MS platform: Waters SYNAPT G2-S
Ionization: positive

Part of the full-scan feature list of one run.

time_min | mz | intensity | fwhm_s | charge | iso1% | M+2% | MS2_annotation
4.79 | 411.160 | 2.9e3 | 15 | - | - | - |
4.85 | 137.988 | 3.4e3 | 105 | - | - | - |
4.91 | 330.226 | 4.8e4 | 12 | - | - | - |
4.91 | 369.150 | 2.8e4 | 15 | 1 | 17 | - |
4.91 | 578.178 | 9.3e3 | 12 | - | - | - |
4.99 | 303.085 | 6.3e5 | 16 | 1 | 14 | 2 |
4.99 | 501.098 | 1.2e5 | 16 | 1 | 23 | - |
4.99 | 267.120 | 3.5e4 | 20 | - | - | - |
4.99 | 325.067 | 2.8e4 | 20 | 1 | 15 | - |
4.99 | 177.055 | 1.9e4 | 25 | - | - | - |
4.99 | 153.018 | 1.7e4 | 20 | - | - | - |
4.99 | 517.067 | 1.4e4 | 25 | - | - | - |
4.99 | 461.106 | 1.3e4 | 25 | 1 | 23 | - |
4.99 | 532.028 | 9.2e3 | 20 | 1 | 42 | - |
4.99 | 179.033 | 7.4e3 | 25 | - | - | - |
4.99 | 573.054 | 6.6e3 | 20 | - | - | - |
4.99 | 443.096 | 6.2e3 | 20 | - | - | - |
4.99 | 199.021 | 5.9e3 | 16 | - | - | - |
4.99 | 449.176 | 4.1e3 | 20 | - | - | - |
4.99 | 341.031 | 3.9e3 | 25 | - | - | - |
4.99 | 171.020 | 3.7e3 | 25 | - | - | - |
5.04 | 421.145 | 3.2e4 | 16 | 1 | 23 | 6 |
5.04 | 159.117 | 9.2e3 | 16 | - | - | - |
5.04 | 177.127 | 5.7e3 | 16 | - | - | - |
5.04 | 245.114 | 5.2e3 | 16 | - | - | - |
5.04 | 403.135 | 5.0e3 | 28 | - | - | - |
5.04 | 117.070 | 3.1e3 | 16 | - | - | - |
5.12 | 450.174 | 5.8e4 | 12 | 1 | 22 | - | C22H28NO9+
5.26 | 286.201 | 8.1e5 | 12 | - | - | - |
5.26 | 227.127 | 2.6e4 | 23 | - | - | - |
5.32 | 195.912 | 3.2e3 | 84 | - | - | - |
5.37 | 363.103 | 6.5e3 | 12 | - | - | - |
5.37 | 113.964 | 2.9e3 | 227 | - | - | - |
5.45 | 463.155 | 4.1e4 | 12 | - | - | - | C21H28NaO10+
5.45 | 151.075 | 1.3e4 | 12 | - | - | - |
5.45 | 247.132 | 8.1e3 | 16 | 1 | 18 | - |
5.45 | 299.127 | 5.8e3 | 20 | 1 | 9 | - |
5.45 | 403.135 | 4.1e3 | 28 | 1 | 27 | - |
5.45 | 115.054 | 3.5e3 | 16 | - | - | - |
5.45 | 281.116 | 3.5e3 | 20 | 1 | 21 | - |
